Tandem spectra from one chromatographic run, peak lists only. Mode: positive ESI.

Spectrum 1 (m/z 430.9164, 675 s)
strong (>30%): 226.9520
medium (5-30%): 158.9638 205.1245 227.9640 228.9552 390.9691 428.3421 429.2488 429.2963
weak (<5%): 320.8665

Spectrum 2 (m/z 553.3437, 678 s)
strong (>30%): 497.2789 498.2821
medium (5-30%): 441.2181 499.2873 550.6283
weak (<5%): 442.2199

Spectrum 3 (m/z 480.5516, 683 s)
strong (>30%): 480.5500
weak (<5%): 147.0883 174.9780 208.8300 226.9546 228.2679 243.9453 266.2197 275.0961 276.9379 396.8197 417.2079 419.1248 438.1900 438.9861 439.6744 441.2965 457.9561 477.3229 477.9314 478.3496 478.5020 478.5388 478.7484

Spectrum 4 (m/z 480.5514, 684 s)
strong (>30%): 480.5503
weak (<5%): 162.0947 174.9383 226.9495 229.2732 232.1269 242.2837 242.9234 270.3242 277.1497 302.2075 312.0785 365.4045 415.2868 428.4289 441.2972 450.2409 455.9730 463.7278 477.3485 477.4094 477.4788 478.4772 478.5356

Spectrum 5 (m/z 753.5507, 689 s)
strong (>30%): 709.3779 710.3856 711.3810 712.3803 753.5475
medium (5-30%): 178.0292 226.9561 283.0521 301.1774 315.0529 333.1492 371.1605 392.7858 420.8131 435.3571 462.8369 487.1848 498.3115 555.4557 595.8139 618.5327 621.4178 681.4044 683.5361 687.2930 689.4391 690.4650 693.3535 713.3812 714.4025 721.1030 749.6315 751.4807 751.5621 751.6262 751.7087

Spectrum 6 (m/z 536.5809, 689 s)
strong (>30%): 536.5792
medium (5-30%): 90.9817 107.0848 128.9510 133.0651 200.8571 226.9526 241.2852 256.2593 257.2555 266.2843 272.8098 281.3069 282.3217 284.2969 284.3258 285.3404 324.1544 326.3439 354.3311 381.7877 389.1691 433.2376 437.1529 460.2671 471.7922 493.5070 499.2647 520.5872 521.5140 533.2612 533.3984 533.8259 534.0926 534.5984 534.8359

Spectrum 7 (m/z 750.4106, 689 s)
strong (>30%): 709.3780 710.3853 711.3799
medium (5-30%): 226.9503 299.1980 365.2715 389.3733 390.9576 411.1965 437.2694 447.2181 447.9002 477.4747 495.5651 510.5593 521.7322 552.0976 564.7632 566.8995 672.4741 674.1244 697.2635 703.4734 709.0590 710.4959 711.4565 712.3796 713.3969 713.5656 735.1738 746.8509 747.5046 747.5691 747.8466 748.5895 748.6544

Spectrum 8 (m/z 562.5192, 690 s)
strong (>30%): 562.5151
medium (5-30%): 142.1551 158.9634 226.9501 231.1420 294.9308 309.1278 362.9250 427.2918 430.8991 465.4300 530.5236 559.3870 559.5188 559.6183 560.3841 560.5061
weak (<5%): 170.9622 287.1429 291.2638 296.2886 410.4614 466.5170 495.8787 518.5220 548.5225 549.5619 559.5528 559.9197

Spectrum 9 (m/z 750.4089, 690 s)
strong (>30%): 709.3773 710.3809 711.3761 712.3829
medium (5-30%): 226.9498 494.5619 494.7846 495.5655 581.7114 653.3417 693.3458 694.3578 695.3445 711.2022 713.3783 746.8514 747.6364 748.6308
weak (<5%): 158.9650 242.9229 271.0730 294.9882 335.0439 353.2784 407.2138 449.3157 452.3711 611.4896 665.4489 685.4334 726.1341 746.5627 747.4440 747.4921 747.5837 747.8536

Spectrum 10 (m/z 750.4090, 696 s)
strong (>30%): 709.3817 710.3841 711.3814
medium (5-30%): 712.3828
weak (<5%): 713.3845

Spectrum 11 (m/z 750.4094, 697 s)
strong (>30%): 709.3826 710.3839 711.3804
medium (5-30%): 712.3836

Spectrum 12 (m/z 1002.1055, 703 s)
strong (>30%): 226.9512 494.5650 495.5698
medium (5-30%): 263.1758 323.1877 327.2111 328.1824 407.7090 426.3718 430.9179 447.9130 462.8841 465.2122 491.8240 493.9007 496.5754 508.5533 535.5887 537.3220 537.5434 538.2358 607.2804 618.8907 627.4114 628.5735 630.3462 678.3064 702.8537 709.4832 815.5843 838.3920 867.7997 959.0398 998.8736 999.6610 999.7983

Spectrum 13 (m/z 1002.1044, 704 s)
strong (>30%): 494.5631 495.5630
medium (5-30%): 118.1187 122.0421 226.9526 228.1265 252.9230 264.2617 310.9333 323.0446 362.9372 363.9279 395.3421 423.0003 430.9027 468.5278 491.2769 496.5719 500.2372 508.5532 510.3391 536.5564 548.2557 566.8957 607.2559 650.2994 660.8429 702.8621 727.3860 770.9069 787.8256 815.5502 912.0128 983.6777 1000.6040
weak (<5%): 865.7741

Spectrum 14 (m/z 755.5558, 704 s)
strong (>30%): 710.3803 711.3805 712.3827
medium (5-30%): 497.3040 695.3499 709.3792 713.3840 753.5486 755.5546

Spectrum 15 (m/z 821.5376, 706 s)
strong (>30%): 753.5475 754.5510
medium (5-30%): 132.9937 146.1192 158.9701 212.9859 219.1794 226.9481 292.1852 321.2008 359.2139 362.9429 369.3485 423.1347 430.9409 447.8981 475.3304 483.7703 496.5751 497.3155 498.3159 505.2299 538.5720 687.5372 695.5923 736.2038 746.8589 753.8755 755.5569 758.4921 775.5566 775.6240 777.5271 818.6893 819.5505 821.5410

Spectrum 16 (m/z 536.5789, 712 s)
strong (>30%): 536.5773
medium (5-30%): 226.9530 284.2949 285.2948 306.1712 533.5435 533.8333 534.5602
weak (<5%): 100.0771 123.0378 125.1306 202.0036 226.2153 228.2374 256.2570 286.3091 294.9337 323.2050 399.1138 403.3716 438.4766 447.3059 450.5234 468.2772 480.3225 489.8403 492.5457 495.5422 503.4912 507.5096 509.2911 520.5456 521.5132 533.2596 534.3284 534.3668

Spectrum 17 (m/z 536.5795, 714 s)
strong (>30%): 536.5779
medium (5-30%): 100.0772 226.9622 254.2890 266.2910 268.3084 270.3073 270.3401 284.2970 285.3001 301.2119 332.7788 369.1606 453.7786 471.3322 472.2227 492.5702 504.2292 521.5992 533.3157 533.5403 534.2795 534.4285 534.6126
weak (<5%): 331.1615 364.9254 442.8391 448.2247 482.5464 489.8045 494.5229 511.7923 533.2515 534.5480

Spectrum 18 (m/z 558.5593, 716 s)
strong (>30%): 558.5602
medium (5-30%): 158.9674 430.9377 555.8479 556.3007
weak (<5%): 148.1135 149.0256 226.9438 231.1577 266.0606 299.2533 314.2731 340.9137 345.3008 352.8007 352.8942 366.2728 420.8846 438.4691 444.7302 466.5226 538.4669 554.8652 555.3408 555.5179 556.2209 556.5445 556.8736

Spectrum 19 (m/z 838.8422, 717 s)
strong (>30%): 226.9507 430.9132 498.9042 566.8885 702.8689
medium (5-30%): 142.9395 146.1218 158.9671 181.1579 191.0262 212.0636 294.9334 327.2362 362.9293 375.3981 381.0881 419.9276 431.9231 566.2448 567.8928 570.4296 575.4318 608.9000 616.5347 632.8972 634.8719 635.4238 636.8740 643.1325 666.9351 694.6960 711.6531 771.1777 834.7366 836.3531 836.5949

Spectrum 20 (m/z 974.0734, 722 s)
strong (>30%): 494.5665 495.5680
medium (5-30%): 158.9667 169.1949 217.9408 226.9509 227.9598 243.9419 263.1207 264.9188 294.9445 301.1738 362.9274 363.9303 430.9184 494.5022 496.5685 566.8962 630.5480 654.5439 659.3289 702.8754 703.4627 719.8527 732.4185 770.8236 806.8372 838.8361 862.6942
weak (<5%): 260.0916 492.5289 496.4515 839.3484 954.4160 969.6389 970.6758

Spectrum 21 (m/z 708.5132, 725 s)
strong (>30%): 495.2666 551.3279 663.4514 708.5110
medium (5-30%): 158.9654 227.9583 365.2907 428.4951 439.2060 440.2068 492.5572 494.5722 496.2676 497.2861 543.7911 544.1393 552.3304 552.3846 566.9034 607.2414 607.3959 608.3921 636.4204 642.5360 643.5265 664.4598 664.5188 665.4594 705.7993
weak (<5%): 216.1758 383.2204 384.1443 644.5822 672.5496 675.5311 706.7717

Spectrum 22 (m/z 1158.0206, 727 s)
strong (>30%): 494.5659 495.5696
medium (5-30%): 226.9525 362.9237 430.9127 496.5717 498.9010 685.4296 1158.0193
weak (<5%): 686.4275

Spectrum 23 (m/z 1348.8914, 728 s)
strong (>30%): 685.4371 686.4387
medium (5-30%): 226.9517 430.9110 687.4418 702.8702 1022.6455 1348.8900
weak (<5%): 609.2880 688.4332 1022.3400 1323.3987

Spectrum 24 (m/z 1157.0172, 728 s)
strong (>30%): 494.5649 495.5692
medium (5-30%): 226.9522 430.9130 493.3817 494.3828 496.5809 498.9005 685.4461 1157.0088
weak (<5%): 497.5797 686.4348

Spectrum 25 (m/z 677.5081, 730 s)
strong (>30%): 439.2038 495.2630 551.3276 663.4507 664.4512 677.5045
medium (5-30%): 128.0327 157.0513 197.1033 212.1735 251.1091 258.1179 307.1054 308.1072 345.3335 348.2517 383.1319 384.1472 399.3007 419.3360 430.9176 435.2653 440.2050 496.2683 496.3270 498.9287 507.3546 552.3356 572.4605 591.5410 607.3891 608.3951 635.5027 663.5514 675.4286 675.4775

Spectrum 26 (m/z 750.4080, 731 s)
strong (>30%): 685.4386 686.4279 709.3793 710.3822 711.3773
medium (5-30%): 120.9890 226.9505 249.1578 257.2463 274.0835 431.9213 445.9060 446.2507 494.5655 497.3019 498.9338 513.9288 545.0727 583.8845 593.5232 599.9019 617.5843 638.8494 653.3330 664.4497 681.4512 681.5525 687.4313 696.0554 711.5734 712.3792 713.3873 736.6047 746.8384 747.6117 748.8229

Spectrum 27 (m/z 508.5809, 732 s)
strong (>30%): 508.5793
medium (5-30%): 141.0896 185.8843 218.9382 230.9308 237.0011 243.2867 254.2828 256.2607 274.1594 276.9346 284.3102 304.8604 308.8978 334.2583 425.8871 434.4525 439.1381 464.5129 487.8114 501.3820 505.3159 506.5587

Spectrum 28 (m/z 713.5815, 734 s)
strong (>30%): 713.5830
medium (5-30%): 154.0469 208.9478 226.9555 235.1334 240.9206 252.8755 292.9687 323.3523 330.8936 389.2439 430.9138 442.2278 446.8680 454.1222 494.5424 495.2607 641.5891 649.4471 664.4555 665.4486 666.4653 667.3413 670.5380 672.6245 672.6837 681.4631 709.4932 710.6335 710.6924 711.4843

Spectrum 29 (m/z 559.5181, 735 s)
strong (>30%): 559.5169
medium (5-30%): 216.9303
weak (<5%): 156.1423 158.9660 170.1515 226.9492 279.1844 287.9247 293.1764 306.1333 330.8355 339.1774 352.8564 352.9611 362.9319 413.8441 420.7966 420.8926 422.9796 423.7290 424.4094 431.9335 472.1922 488.8647 518.9807 519.7563 526.3519 538.9561 556.5433 556.8562 557.4349 557.4872 557.5332 557.5655

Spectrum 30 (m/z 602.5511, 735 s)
strong (>30%): 602.5494
medium (5-30%): 122.0993 158.9678 226.9511 227.9563 297.3042 297.9805 305.2633 306.2169 379.3338 398.0374 401.9402 430.9130 436.1754 457.3084 488.4837 488.8225 498.8890 502.4901 508.5868 533.8395 536.2657 558.5792 559.4747 581.5492 599.4775 599.5165 599.5833 600.1160 600.4938 600.5480 600.5868

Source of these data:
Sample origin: Cyanobacteria
Instrument: maXis
Preparation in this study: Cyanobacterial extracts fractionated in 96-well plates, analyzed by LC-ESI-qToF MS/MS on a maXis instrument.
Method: LC-ESI-qToF MS/MS, maXis
Data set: Cyanobacteria
